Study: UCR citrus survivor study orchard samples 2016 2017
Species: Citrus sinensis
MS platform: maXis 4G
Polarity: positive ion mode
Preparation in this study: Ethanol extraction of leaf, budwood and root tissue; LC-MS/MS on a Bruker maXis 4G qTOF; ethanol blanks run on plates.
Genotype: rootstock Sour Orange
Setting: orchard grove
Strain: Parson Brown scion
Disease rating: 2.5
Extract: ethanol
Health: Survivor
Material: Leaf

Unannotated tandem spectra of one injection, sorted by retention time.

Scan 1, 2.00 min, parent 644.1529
msms <- data.frame(moz = c(629.1497, 509.1021, 527.1119, 644.1480, 599.2145, 177.0516, 402.9698, 508.4309, 641.1642, 633.0516, 399.0493, 641.2333, 343.1612, 450.1430, 425.0536, 491.5963, 175.0454, 297.1245),
  ab = c(1000, 879, 788, 758, 727, 712, 712, 697, 636, 621, 606, 606, 576, 561, 545, 545, 515, 515))

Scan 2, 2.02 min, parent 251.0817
msms <- data.frame(moz = c(206.0802, 120.0799, 188.0709, 146.0598, 207.0838, 234.0770, 251.0846, 121.0841, 166.0869, 161.0659, 193.0545, 128.0488, 177.0059, 192.0639, 242.0884, 225.9507, 236.1447, 175.0507),
  ab = c(1000, 430, 129, 102, 93, 91, 85, 63, 55, 41, 34, 33, 33, 32, 29, 27, 24, 22))

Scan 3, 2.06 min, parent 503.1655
msms <- data.frame(moz = c(252.0843, 206.0795, 120.0805, 253.0894, 188.0701, 234.0721, 320.1881, 302.1778, 146.0600, 214.1207, 207.0858, 424.1908, 482.2373, 464.2274, 271.0962, 483.2278, 259.0937, 233.1136),
  ab = c(1000, 788, 211, 185, 145, 130, 127, 119, 102, 101, 84, 81, 58, 56, 55, 54, 51, 49))

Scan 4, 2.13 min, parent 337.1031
msms <- data.frame(moz = c(337.1032, 177.0522, 272.0628, 116.9835, 124.9968, 149.0580, 281.0732, 251.0517, 305.0878, 158.9946, 314.0866, 231.0292, 157.0351, 163.7929, 186.9941, 216.2492, 327.1141, 179.0754),
  ab = c(1000, 361, 125, 78, 78, 78, 78, 72, 72, 70, 70, 66, 64, 64, 62, 62, 62, 58))

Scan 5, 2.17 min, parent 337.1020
msms <- data.frame(moz = c(337.1054, 177.0533, 272.0654, 98.9743, 325.1033, 290.0692, 180.0800, 251.0570, 296.0721, 137.0597, 175.0410, 207.0269, 261.0608, 203.0587, 309.0816, 192.9057, 136.0490, 220.0660),
  ab = c(1000, 200, 181, 154, 119, 112, 106, 106, 90, 81, 79, 77, 77, 75, 75, 73, 70, 70))

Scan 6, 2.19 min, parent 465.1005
msms <- data.frame(moz = c(465.0976, 444.2019, 421.1136, 145.0642, 227.0504, 121.0655, 445.2032, 463.2094, 167.1033, 303.0841, 317.0691, 138.0835, 457.2530, 163.0717, 462.2043, 393.1315, 397.1176, 173.1402),
  ab = c(1000, 185, 171, 139, 137, 130, 113, 95, 83, 81, 79, 77, 74, 70, 68, 67, 65, 63))

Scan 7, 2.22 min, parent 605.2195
msms <- data.frame(moz = c(605.2203, 207.0643, 602.7206, 253.1275, 576.1396, 339.0782, 249.1078, 357.0953, 530.1259, 163.0766, 174.0668, 590.1927, 189.0354, 369.1104, 413.0928, 445.2416, 207.0341, 268.1283),
  ab = c(1000, 110, 61, 52, 51, 41, 40, 37, 34, 31, 31, 31, 29, 29, 29, 29, 27, 27))

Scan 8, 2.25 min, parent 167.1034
msms <- data.frame(moz = c(167.1045, 84.9594, 143.9886, 165.0513, 125.9846, 102.9700, 121.1024, 123.0817, 109.0621, 162.0042),
  ab = c(1000, 123, 114, 95, 92, 89, 86, 77, 64, 61))

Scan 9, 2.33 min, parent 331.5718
msms <- data.frame(moz = c(151.0374, 207.0636, 313.0835, 149.0594, 295.0694, 311.0820, 177.0519, 93.0689, 81.0355, 207.0114, 220.0075, 291.0435, 309.0767, 175.0471, 105.0319, 158.9969, 223.0155, 245.0277),
  ab = c(1000, 828, 275, 271, 267, 221, 210, 187, 134, 134, 130, 130, 122, 115, 111, 111, 107, 107))

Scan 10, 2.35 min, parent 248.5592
msms <- data.frame(moz = c(151.0384, 237.0516, 246.0555, 203.0210, 221.0328, 143.0017, 152.0421, 124.9892, 153.0436, 185.0113, 161.0076, 195.0165, 177.0025, 236.9712, 171.0213, 158.9957, 184.9853, 140.0030),
  ab = c(1000, 423, 359, 248, 203, 117, 106, 72, 56, 48, 47, 44, 40, 39, 36, 30, 30, 29))

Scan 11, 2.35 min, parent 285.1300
msms <- data.frame(moz = c(181.0482, 252.0625, 261.0608, 285.1325, 112.9989, 268.1971, 179.0236, 182.0505, 203.0211, 201.0356, 125.9919, 215.0619, 245.0368, 229.0703, 258.0768, 171.0619, 120.0768, 234.9858),
  ab = c(1000, 706, 284, 243, 199, 188, 151, 140, 140, 137, 123, 116, 116, 113, 106, 103, 99, 99))

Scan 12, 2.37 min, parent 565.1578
msms <- data.frame(moz = c(207.0642, 565.1559, 313.0699, 433.1123, 175.0381, 283.0580, 415.1058, 208.0689, 369.1164, 314.0741, 397.0869, 562.2300, 147.0419, 284.0646, 337.0736, 351.1075, 176.0422, 181.0495),
  ab = c(1000, 703, 496, 301, 193, 166, 159, 142, 130, 112, 104, 103, 85, 78, 74, 73, 69, 64))

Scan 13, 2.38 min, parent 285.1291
msms <- data.frame(moz = c(285.1296, 252.0547, 181.0473, 261.0640, 203.0225, 245.0395, 263.0410, 185.0139, 252.1117, 177.0081, 137.0205, 124.9902, 159.0344, 243.0525, 252.0039, 97.0306, 272.0765, 161.0179),
  ab = c(1000, 127, 111, 72, 28, 26, 25, 18, 18, 17, 14, 13, 13, 13, 13, 12, 12, 11))

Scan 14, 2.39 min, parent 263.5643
msms <- data.frame(moz = c(181.0465, 245.1369, 261.0609, 187.0935, 252.0593, 203.0214, 142.9990, 221.0358, 254.9557, 111.0418, 180.2108, 124.9891, 262.0288, 246.1375, 187.0685, 177.0515, 83.0474, 214.0649),
  ab = c(1000, 846, 603, 436, 377, 369, 177, 144, 113, 105, 103, 92, 92, 90, 87, 82, 79, 79))

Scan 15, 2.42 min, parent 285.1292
msms <- data.frame(moz = c(285.1293, 233.0267, 263.0482, 268.2036, 242.0778, 245.0364, 228.1409, 181.0533, 120.9885, 217.0842, 170.9504, 212.0692, 188.0750, 181.0246, 221.0707, 237.0304, 177.0090, 250.9989),
  ab = c(1000, 126, 93, 88, 74, 72, 70, 66, 65, 63, 59, 59, 56, 54, 52, 52, 50, 50))

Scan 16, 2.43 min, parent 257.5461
msms <- data.frame(moz = c(217.0454, 229.0453, 224.9984, 243.0622, 247.0783, 244.0721, 245.1041, 252.9477, 205.0566, 97.0602, 215.0235, 229.7997, 256.0093, 147.1142, 109.1005, 134.0363, 137.1018, 221.0087),
  ab = c(1000, 845, 578, 521, 521, 479, 479, 479, 437, 408, 408, 366, 366, 352, 324, 324, 324, 324))

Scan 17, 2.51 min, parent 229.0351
msms <- data.frame(moz = c(97.0282, 229.0325, 175.0390, 209.9808, 211.0687, 201.0458, 157.0655, 153.0123, 187.1611, 211.7840, 214.0638, 220.0319, 118.9414, 176.0039, 194.0169, 161.0592, 187.0360, 82.0380),
  ab = c(1000, 667, 556, 535, 485, 424, 414, 404, 404, 374, 364, 354, 323, 323, 323, 303, 293, 283))

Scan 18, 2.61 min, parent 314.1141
msms <- data.frame(moz = c(137.0577, 207.0644, 213.0200, 177.0572, 296.1261, 158.9977, 217.1114, 289.2355, 185.1252, 284.1630, 248.0742, 105.0653, 144.0971, 150.0329, 191.0137, 247.0843, 259.1017, 285.1179),
  ab = c(1000, 286, 254, 174, 165, 161, 161, 152, 143, 143, 138, 134, 130, 130, 130, 130, 130, 130))

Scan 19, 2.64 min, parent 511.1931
msms <- data.frame(moz = c(511.1947, 177.0534, 258.1104, 85.0283, 207.0681, 127.0399, 509.1349, 137.0609, 167.0663, 133.0646, 282.1426, 493.1802, 147.0426, 394.1421, 385.6552, 175.0420, 333.1531, 145.0259),
  ab = c(1000, 203, 154, 137, 135, 132, 120, 108, 108, 95, 93, 90, 88, 88, 86, 83, 83, 81))

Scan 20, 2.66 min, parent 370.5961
msms <- data.frame(moz = c(207.0643, 326.0715, 175.0379, 145.0276, 177.0518, 335.0706, 208.0605, 325.1108, 317.0744, 219.0987, 137.0609, 121.1002, 167.0669, 179.0654, 261.0482, 355.0775, 360.0977, 233.9354),
  ab = c(1000, 578, 414, 211, 172, 135, 131, 109, 107, 87, 80, 78, 78, 77, 77, 65, 65, 63))

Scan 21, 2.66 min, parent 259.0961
msms <- data.frame(moz = c(259.0968, 229.0464, 177.0501, 189.0556, 201.0558, 235.0907, 216.9277, 234.9551, 217.0414, 230.0892, 244.0737, 234.9264, 93.0725, 182.0481, 134.9942, 174.0379, 97.0279, 158.0660),
  ab = c(1000, 241, 114, 107, 75, 68, 65, 65, 56, 55, 54, 49, 48, 45, 44, 42, 39, 39))

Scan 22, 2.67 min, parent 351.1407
msms <- data.frame(moz = c(351.1419, 247.1298, 265.1367, 207.0671, 296.0724, 305.0738, 126.9993, 320.0840, 177.0567, 237.0300, 147.0440, 306.0751, 175.0342, 332.0710, 208.0771, 261.0613, 327.0746, 201.0574),
  ab = c(1000, 344, 178, 158, 140, 105, 92, 59, 53, 50, 44, 42, 40, 37, 35, 32, 31, 30))

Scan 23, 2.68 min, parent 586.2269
msms <- data.frame(moz = c(586.2277, 380.1676, 207.0638, 218.1150, 175.0389, 381.1741, 409.0667, 200.1073, 174.0908, 177.0534, 336.1463, 233.0247, 208.0608, 317.0565, 145.0236, 242.1237, 119.0446, 382.1822),
  ab = c(1000, 951, 352, 326, 308, 279, 127, 123, 119, 73, 55, 49, 48, 47, 46, 42, 40, 38))

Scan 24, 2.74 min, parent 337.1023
msms <- data.frame(moz = c(337.1046, 323.0649, 328.0844, 135.1207, 326.0709, 219.1817, 278.0518, 257.0841, 305.0742, 133.0989, 322.0983, 211.0938, 234.0167, 145.0273, 163.0401, 168.0728, 243.0935, 255.1385),
  ab = c(1000, 106, 103, 97, 92, 89, 89, 84, 84, 78, 78, 72, 72, 70, 70, 70, 70, 70))

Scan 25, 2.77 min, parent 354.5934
msms <- data.frame(moz = c(343.0838, 334.0744, 153.0143, 303.0852, 201.0518, 337.1093, 325.0753, 305.0752, 177.0522, 329.0518, 234.0593, 201.0043, 324.0980, 171.0583, 237.0236, 149.0588, 98.9780, 344.0782),
  ab = c(1000, 603, 330, 330, 323, 310, 283, 226, 176, 144, 129, 127, 127, 122, 122, 119, 112, 112))

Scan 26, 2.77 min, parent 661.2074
msms <- data.frame(moz = c(661.2106, 575.1703, 177.0510, 178.0571, 557.1591, 207.0648, 517.1212, 576.1875, 304.0942, 558.1711, 659.2291, 319.1353, 180.0748, 221.0790, 247.0732, 183.0637, 202.0575, 359.1385),
  ab = c(1000, 731, 172, 128, 123, 114, 105, 104, 98, 95, 93, 86, 79, 79, 72, 70, 69, 69))

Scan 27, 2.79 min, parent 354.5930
msms <- data.frame(moz = c(303.0836, 334.0807, 343.0848, 325.0724, 153.0182, 176.9915, 177.0553, 301.0704, 203.0184, 304.0862, 285.0698, 201.0544, 129.0564, 237.0274, 166.9949, 252.0474, 305.0849, 325.0235),
  ab = c(1000, 825, 659, 272, 265, 172, 161, 146, 135, 132, 127, 108, 106, 101, 98, 98, 98, 95))

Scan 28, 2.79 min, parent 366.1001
msms <- data.frame(moz = c(343.0846, 334.0794, 325.0737, 303.0844, 207.0639, 153.0170, 177.0534, 351.1034, 175.0372, 237.0294, 359.0416, 219.0123, 301.0684, 344.0888, 261.0508, 147.0442, 335.0820, 304.0883),
  ab = c(1000, 629, 561, 534, 416, 302, 268, 99, 98, 97, 83, 82, 76, 75, 73, 60, 58, 51))

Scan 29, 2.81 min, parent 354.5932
msms <- data.frame(moz = c(343.0839, 334.0804, 303.0849, 325.0769, 305.0728, 201.0514, 337.1057, 177.0554, 153.0175, 346.0883, 151.0365, 257.0501, 235.0454, 189.0683, 145.0634, 335.0770, 193.0638, 234.0665),
  ab = c(1000, 764, 676, 359, 277, 248, 239, 213, 192, 189, 181, 175, 122, 120, 117, 114, 108, 108))

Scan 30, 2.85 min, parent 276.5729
msms <- data.frame(moz = c(207.0636, 203.0206, 175.0401, 234.9525, 265.0586, 143.0009, 216.9451, 213.0366, 256.0596, 177.0067, 252.9698, 147.0406, 235.0869, 207.0204, 177.8057, 144.0103, 98.9752, 122.0740),
  ab = c(1000, 279, 275, 271, 271, 254, 250, 246, 233, 217, 196, 167, 167, 158, 146, 133, 125, 125))
